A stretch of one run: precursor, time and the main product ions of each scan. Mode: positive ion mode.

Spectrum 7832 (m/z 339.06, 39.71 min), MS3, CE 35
208.062	100
224.035	2
226.159	2
293.228	9
294.170	5
311.006	91
321.197	8
322.263	11

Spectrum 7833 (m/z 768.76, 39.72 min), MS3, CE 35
374.569	12
375.318	12
473.188	24
474.437	19
581.805	13
592.389	14
602.445	21
615.978	15
638.760	36
647.140	20
694.052	18
694.967	29
702.924	75
703.689	100
712.092	36
751.010	22
759.259	35
760.010	70

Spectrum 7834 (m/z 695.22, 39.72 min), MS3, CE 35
226.981	11
244.203	13
326.194	15
445.418	17
473.285	11
565.020	20
582.246	52
584.322	11
602.469	10
612.417	10
621.375	20
629.413	27
630.022	17
638.354	22
639.022	21
651.845	11
677.342	39
686.414	100

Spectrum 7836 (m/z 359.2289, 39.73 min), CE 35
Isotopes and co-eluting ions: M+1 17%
200.044	18
228.019	100
341.225	9
342.207	6

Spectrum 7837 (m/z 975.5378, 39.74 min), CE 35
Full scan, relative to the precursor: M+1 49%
339.158	71
452.711	9
488.322	100
551.302	12
622.323	10
714.289	8
727.550	33
729.618	16
752.022	16
773.731	9
798.807	8
816.671	10
818.774	9
843.723	7
862.225	68
873.767	19
939.790	14
957.050	43

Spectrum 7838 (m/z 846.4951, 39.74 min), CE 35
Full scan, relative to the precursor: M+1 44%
311.125	2
339.180	9
357.197	3
364.367	1
470.200	7
488.214	100
552.540	1
564.737	2
630.337	2
682.846	1
697.594	1
715.892	1
757.648	2
771.602	2
780.098	1
781.646	1
802.843	2
828.013	2

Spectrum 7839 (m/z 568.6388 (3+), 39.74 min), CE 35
316.103	4
463.845	3
507.211	3
512.848	44
545.266	86
546.271	2
553.632	2
646.648	5
686.278	3
695.206	100
696.099	5
703.138	3
759.833	3
760.877	3
768.522	61
769.156	56
787.204	5
817.205	13

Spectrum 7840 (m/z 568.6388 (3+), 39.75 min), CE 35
316.214	3
464.058	5
507.481	7
512.976	50
525.088	3
539.792	3
545.330	84
582.215	5
686.741	2
695.224	90
696.087	12
703.156	5
703.913	2
768.806	100
769.742	15
787.094	4
817.242	7
818.186	4

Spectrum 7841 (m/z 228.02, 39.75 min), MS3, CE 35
200.120	100
211.210	3

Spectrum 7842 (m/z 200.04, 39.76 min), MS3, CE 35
85.916	11
140.880	2
155.033	33
182.330	23
183.002	100

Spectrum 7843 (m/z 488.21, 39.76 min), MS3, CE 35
310.831	5
339.014	50
357.175	11
423.810	5
424.965	13
452.227	14
453.089	16
470.106	100

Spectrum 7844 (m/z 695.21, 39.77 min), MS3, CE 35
227.017	28
326.109	20
473.148	9
498.881	8
556.176	8
565.104	22
571.493	11
581.993	39
602.588	18
621.070	16
629.500	100
639.141	15
646.729	7
651.642	17
677.334	16
685.818	14
686.492	57
687.344	13

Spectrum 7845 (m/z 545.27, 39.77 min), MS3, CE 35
217.077	100
244.999	92
450.445	11
474.459	9
495.606	37
507.565	21
516.691	5
527.357	15

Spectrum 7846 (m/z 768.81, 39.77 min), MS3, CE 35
374.266	9
375.187	10
572.527	10
582.180	14
629.751	12
637.820	13
638.600	28
646.457	24
686.078	16
694.775	59
695.622	11
703.073	100
704.141	10
712.359	16
731.009	10
750.813	23
759.647	37
760.357	24

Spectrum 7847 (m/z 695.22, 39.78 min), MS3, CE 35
227.092	18
244.040	13
326.147	21
411.350	10
532.640	12
564.071	9
582.147	43
585.403	14
603.376	17
620.958	69
629.558	73
630.308	63
638.492	39
639.146	27
658.542	12
677.765	14
686.269	100
687.168	37

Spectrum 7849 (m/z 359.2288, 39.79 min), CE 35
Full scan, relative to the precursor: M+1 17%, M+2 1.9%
200.056	18
227.996	100
341.246	8
342.141	6

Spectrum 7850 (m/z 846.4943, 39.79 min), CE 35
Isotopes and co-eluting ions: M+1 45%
310.968	2
338.949	6
400.369	2
424.396	3
452.221	7
470.094	11
488.319	100
566.518	2
641.156	3
672.251	3
681.389	2
698.250	3
699.278	2
732.701	4
741.289	5
762.491	2
780.599	2
803.714	2

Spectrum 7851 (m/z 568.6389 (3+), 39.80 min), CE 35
245.203	2
463.860	2
506.857	3
512.871	34
519.395	3
525.262	2
539.521	3
545.274	77
553.675	2
581.904	2
686.406	2
695.210	97
696.196	4
703.314	5
760.063	2
768.774	100
787.275	2
817.286	12

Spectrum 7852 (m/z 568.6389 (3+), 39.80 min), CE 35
316.110	4
463.898	4
512.968	43
519.240	3
525.366	3
531.296	3
545.351	89
646.742	3
686.253	3
686.913	3
695.209	87
696.068	11
760.140	4
768.733	100
769.620	16
787.284	5
817.219	13
817.947	3

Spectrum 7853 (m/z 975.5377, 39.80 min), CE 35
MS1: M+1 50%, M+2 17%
311.128	2
339.077	10
340.112	4
357.182	5
358.122	2
452.249	4
453.256	2
470.222	7
471.166	7
488.251	100
489.203	68
826.989	3
845.479	4
921.837	2
922.763	2
935.520	2
958.225	8
965.066	2

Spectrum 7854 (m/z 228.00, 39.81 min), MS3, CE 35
200.104	100
211.229	2

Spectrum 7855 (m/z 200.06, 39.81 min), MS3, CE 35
86.046	16
115.011	2
155.156	24
182.358	17
183.071	100

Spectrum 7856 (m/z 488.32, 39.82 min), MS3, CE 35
244.204	7
245.220	7
294.224	2
311.443	4
322.654	3
338.466	10
339.170	100
357.147	59
395.907	5
423.734	7
425.418	4
435.002	11
452.163	79
452.900	4
470.183	94
471.296	12

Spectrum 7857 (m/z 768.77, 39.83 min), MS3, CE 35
374.286	17
445.402	25
473.390	15
621.221	17
629.530	14
630.392	23
637.291	14
638.401	31
639.021	25
646.509	36
686.538	23
694.518	34
695.288	30
703.184	100
711.982	14
724.993	14
751.153	28
759.856	95

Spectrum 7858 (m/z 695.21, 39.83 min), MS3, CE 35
326.196	24
459.355	9
473.226	13
499.383	9
582.144	72
602.695	11
607.927	12
629.335	64
630.006	95
632.066	9
638.276	56
639.066	20
651.643	15
654.193	9
669.067	11
677.269	54
686.301	100
687.255	36

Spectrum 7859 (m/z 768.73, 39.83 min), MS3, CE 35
473.027	22
565.248	19
602.364	21
620.806	24
629.326	23
638.364	18
639.043	30
646.362	33
672.622	17
693.967	36
695.217	83
702.927	100
703.651	75
712.472	48
731.654	40
751.541	35
759.763	79
760.814	34

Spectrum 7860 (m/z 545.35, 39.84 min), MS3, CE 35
217.123	59
218.211	11
227.068	17
245.226	100
246.901	9
324.875	9
359.337	12
457.853	17
463.670	26
464.826	18
471.183	16
490.347	9
506.130	27
507.057	10
507.845	15
517.232	19
524.089	17
530.212	17

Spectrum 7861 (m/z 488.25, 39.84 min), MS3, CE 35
226.191	4
244.053	8
245.199	8
311.055	12
328.212	1
329.026	2
339.048	86
339.720	1
357.217	53
407.186	4
424.076	6
425.396	2
435.262	6
442.214	2
452.229	37
453.323	9
470.186	100
471.250	6

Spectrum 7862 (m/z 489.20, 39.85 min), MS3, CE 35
133.891	27
245.520	16
311.071	22
339.174	100
340.019	53
471.231	30

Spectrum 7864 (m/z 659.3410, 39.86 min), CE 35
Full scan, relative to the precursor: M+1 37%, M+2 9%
217.133	2
245.154	19
246.156	13
247.076	6
273.159	1
387.307	2
388.292	3
389.280	3
415.286	8
416.221	10
417.270	10
489.272	21
490.247	57
491.310	100
643.414	4

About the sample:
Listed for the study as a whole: food metagenome, blank sample
MS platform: LTQ-FT (Thermo Fisher Scientific)
Run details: food: Cheeses (processed); organism: food metagenome
Dataset: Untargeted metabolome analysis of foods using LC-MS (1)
